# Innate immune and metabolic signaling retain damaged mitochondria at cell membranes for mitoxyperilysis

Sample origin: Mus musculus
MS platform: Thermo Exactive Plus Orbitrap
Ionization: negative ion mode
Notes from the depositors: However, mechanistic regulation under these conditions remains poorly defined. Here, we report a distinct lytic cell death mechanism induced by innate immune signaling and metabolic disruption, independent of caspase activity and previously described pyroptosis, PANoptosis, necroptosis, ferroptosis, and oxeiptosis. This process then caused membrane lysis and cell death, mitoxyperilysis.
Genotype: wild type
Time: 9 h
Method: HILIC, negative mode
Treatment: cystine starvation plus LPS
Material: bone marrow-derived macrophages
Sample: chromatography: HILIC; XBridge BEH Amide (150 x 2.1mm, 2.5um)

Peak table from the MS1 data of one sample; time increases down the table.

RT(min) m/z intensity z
2.15 298.9427 1.2e7 1
2.23 187.0070 8.0e6 1
2.23 172.9914 1.6e6 1
2.23 293.1790 9.9e5 1
2.27 265.1476 3.0e6 1
2.27 273.1268 1.0e6 2
2.32 168.9894 3.0e6 1
2.32 465.3041 1.4e6 1
2.40 126.9050 1.0e6 -
2.44 165.0227 4.8e6 1
2.49 339.1998 1.2e6 1
2.53 325.1842 2.9e6 1
2.53 82.9539 9.6e5 -
2.57 311.1685 3.0e6 1
2.57 297.1528 1.3e6 1
2.65 112.9856 2.5e6 1
3.07 307.0974 6.1e7 1
3.07 110.9757 5.8e6 1
3.40 250.1446 3.4e6 1
3.57 61.9878 6.7e7 1
3.77 188.0386 1.7e6 1
3.82 171.0121 2.0e6 1
3.82 233.1545 1.1e6 1
3.86 205.1597 2.9e6 1
3.90 211.1339 1.0e6 1
4.03 239.0595 1.7e6 1
4.03 223.0282 9.2e5 1
4.07 239.1287 1.0e6 1
4.40 165.0556 1.4e7 1
4.49 165.0413 1.6e6 1
4.70 283.2640 1.1e7 1
4.78 255.2327 2.0e7 1
5.16 80.9165 9.6e7 -
5.16 78.9186 9.4e7 -
5.20 129.0558 2.6e8 -
5.20 149.0608 1.1e8 -
5.20 157.1234 6.4e7 1
5.20 165.0557 4.6e7 -
5.20 94.9808 3.8e7 -
5.20 115.0401 2.6e7 -
5.20 171.1391 2.4e7 1
5.20 115.0764 1.6e7 -
5.20 143.1078 1.4e7 -
5.20 773.5373 1.1e7 1
5.20 171.1027 8.3e6 -
5.20 180.0336 7.6e6 -
5.20 185.1183 7.1e6 -
5.20 179.0713 6.7e6 -
5.20 143.0714 5.7e6 -
5.20 101.0607 5.0e6 -
5.20 293.1756 4.5e6 -
5.20 87.0449 3.5e6 -
5.20 747.5204 3.5e6 -
5.20 301.1654 2.4e6 -
5.20 299.2588 1.8e6 -
5.20 169.0871 1.8e6 -
5.20 99.0451 1.7e6 -
5.20 217.1081 1.7e6 -
5.20 185.0819 1.6e6 -
5.20 351.2176 1.6e6 -
5.20 135.0452 1.6e6 -
5.20 746.5075 1.5e6 -
5.20 269.2118 1.5e6 -
5.20 227.1288 1.5e6 -
5.20 185.1547 1.5e6 1
5.20 199.1339 1.3e6 -
5.20 213.1495 1.3e6 -
5.20 772.5244 1.2e6 -
5.20 127.0400 1.2e6 -
5.20 173.0819 1.2e6 -
5.20 199.0976 1.1e6 -
5.20 155.1078 1.1e6 -
5.20 297.2432 1.0e6 1
5.20 183.1024 9.5e5 -
5.24 509.2880 1.3e8 1
5.24 121.0295 4.9e7 -
5.24 883.5379 4.8e7 1
5.24 297.1343 2.0e7 1
5.24 126.0019 1.7e7 -
5.24 357.1554 7.0e6 -
5.24 73.0291 4.4e6 -
5.24 333.1108 3.7e6 1
5.24 145.0870 3.4e6 -
5.24 508.2756 2.9e6 -
5.24 869.5590 2.9e6 -
5.24 271.2275 2.9e6 -
5.24 463.2647 2.7e6 2
5.24 482.2602 2.3e6 -
5.24 244.1374 2.1e6 -
5.24 137.0244 1.8e6 -
5.24 159.0663 1.8e6 -
5.24 307.1121 1.6e6 -
5.24 449.2489 1.4e6 -
5.24 216.9811 1.3e6 -
5.24 484.2755 1.2e6 -
5.24 462.2568 1.1e6 -
5.24 288.1273 1.0e6 -
5.27 885.5529 9.6e7 1
5.27 857.5227 2.2e7 1
5.27 861.5540 1.9e7 1
5.27 131.0713 1.1e7 -
5.27 859.5387 9.3e6 1
5.27 255.2328 8.4e6 1
5.27 116.9286 8.2e6 -
5.27 833.5209 4.4e6 1
5.27 835.5367 3.8e6 1
5.27 788.5482 3.6e6 1
5.27 786.5322 3.0e6 1
5.27 251.0923 2.4e6 -
5.27 87.0086 1.4e6 -
5.27 99.0087 1.1e6 -
5.27 305.0964 9.5e5 -
5.31 283.2641 4.4e6 1
5.31 760.5169 3.6e6 1
5.31 60.0166 1.3e6 -
5.39 89.0242 1.3e6 -
5.43 129.0194 1.3e7 1
5.47 85.0293 1.0e7 1
5.47 141.0170 4.3e6 1
5.64 61.9878 3.9e7 -
5.64 135.9710 9.5e5 -
5.84 80.9165 1.7e7 -
5.84 78.9185 1.6e7 -
6.34 115.0400 1.8e6 1
7.17 80.9165 1.1e8 -
7.17 78.9185 1.1e8 -
7.17 182.8248 1.1e6 -
7.46 166.0179 1.1e6 -
7.63 269.1309 9.2e5 1
7.75 129.0557 2.2e7 1
7.75 161.0244 2.8e6 1
7.88 122.9758 4.7e6 1
8.04 177.0324 1.0e6 1
8.29 115.0401 1.3e7 1
8.50 332.0590 1.3e7 1
8.50 117.0557 3.8e6 1
8.58 94.9807 1.5e6 -
8.90 333.1110 3.0e6 1
9.03 192.0666 4.9e6 1
9.03 734.5363 1.4e6 1
9.07 166.0510 5.9e6 1
9.07 138.0561 1.4e6 1
9.27 192.0489 2.3e7 1
9.27 333.0914 1.9e7 1
9.27 289.1014 4.1e6 1
9.27 369.0681 3.2e6 1
9.27 150.8866 1.3e6 -
9.27 152.8837 1.3e6 -
9.35 92.9279 1.7e7 -
9.35 94.9250 1.2e7 -
9.39 96.9221 2.0e6 -
9.47 178.0510 6.1e6 1
9.47 116.9286 5.9e6 -
9.47 131.0713 1.1e6 -
9.47 248.0796 1.0e6 2
9.59 555.2733 2.8e6 1
9.59 268.8006 1.4e6 -
9.67 129.0194 5.6e7 1
9.67 85.0293 4.2e7 1
9.67 186.9779 2.3e6 1
9.67 281.0275 1.3e6 1
9.67 131.0349 1.2e6 1
9.71 279.0806 9.0e6 1
9.71 509.2879 7.2e6 1
9.71 303.1382 3.0e6 1
9.75 115.0401 2.8e7 1
9.75 245.0962 1.1e6 1
9.79 128.0176 3.7e6 -
9.79 337.1226 2.7e6 1
9.79 126.0019 1.4e6 1
9.79 172.0074 1.4e6 1
9.83 117.0557 8.8e6 1
9.83 334.0558 2.2e6 1
9.83 136.8917 1.3e6 -
9.87 277.0594 1.6e6 -
9.95 190.0543 7.1e6 1
9.95 134.8947 4.1e6 -
9.95 243.1348 2.4e6 1
10.24 321.0947 4.5e6 1
10.32 737.5389 1.4e7 1
10.32 761.5849 3.8e6 1
10.40 709.5081 1.2e6 1
10.44 168.0666 1.3e7 1
10.44 150.0561 3.1e6 1
10.44 141.0170 1.9e6 1
10.44 204.0432 1.2e6 1
10.64 834.5312 1.2e6 -
10.68 810.5319 9.3e5 1
10.72 464.3144 3.0e6 1
10.76 885.5532 1.6e7 1
10.76 883.5379 5.7e6 1
10.76 462.2988 3.6e6 1
10.76 192.0667 3.1e6 1
10.80 737.5389 7.5e6 1
10.80 761.5848 1.6e6 1
10.84 857.5227 2.8e6 1
10.88 558.3336 7.2e6 1
10.88 436.2833 6.5e6 1
10.88 178.0510 5.0e6 1
10.88 786.5323 2.4e6 1
